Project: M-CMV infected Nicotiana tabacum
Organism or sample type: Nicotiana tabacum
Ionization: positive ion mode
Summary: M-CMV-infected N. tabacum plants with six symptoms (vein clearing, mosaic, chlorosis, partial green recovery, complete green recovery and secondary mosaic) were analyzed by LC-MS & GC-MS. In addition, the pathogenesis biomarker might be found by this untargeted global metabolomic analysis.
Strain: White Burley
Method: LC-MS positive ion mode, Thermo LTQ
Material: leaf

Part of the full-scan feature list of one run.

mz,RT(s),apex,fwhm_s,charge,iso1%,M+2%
857.4,35,1.3e4,3,-,-,-
284.9,35,2.6e4,2,-,-,-
674.8,35,1.4e4,3,-,-,-
587.0,35,1.3e4,5,-,-,-
317.3,36,4.7e4,5,1,31,-
187.0,36,3.4e4,2,-,-,-
350.8,36,3.0e4,5,1,30,-
173.0,36,2.5e4,3,-,-,-
238.1,36,1.8e4,4,-,-,-
353.1,36,1.6e4,2,-,-,-
518.9,36,5.8e4,2,-,-,-
323.1,36,5.7e4,2,-,-,-
488.7,36,5.2e4,1,-,-,-
572.8,36,3.9e4,2,-,-,-
337.1,36,3.6e4,3,-,-,-
490.8,36,3.5e4,1,-,-,-
520.8,36,3.4e4,1,1,49,-
420.9,36,3.0e4,1,-,-,-
536.9,36,2.9e4,2,-,-,-
451.0,36,2.9e4,2,-,-,-
504.7,36,2.3e4,1,-,-,-
602.7,36,2.1e4,1,-,-,-
435.0,36,1.9e4,4,-,-,-
788.9,36,1.5e4,4,-,-,-
436.9,36,1.5e4,3,-,-,-
574.9,37,2.7e4,4,-,-,-
656.7,37,2.6e4,2,-,-,-
756.8,37,1.9e4,5,-,-,-
742.6,37,1.9e4,2,-,-,-
824.6,37,1.9e4,2,-,-,-
704.6,37,1.7e4,2,-,-,-
826.4,37,1.4e4,3,-,-,-
910.5,37,1.4e4,2,-,-,-
726.8,37,1.3e4,2,-,-,-
793.9,37,2.5e4,3,-,-,-
862.5,37,2.1e4,3,-,-,-
780.7,37,2.0e4,2,-,-,-
678.7,37,1.8e4,4,-,-,-
948.7,37,1.7e4,3,-,-,-
84.9,37,6.9e4,4,-,-,-
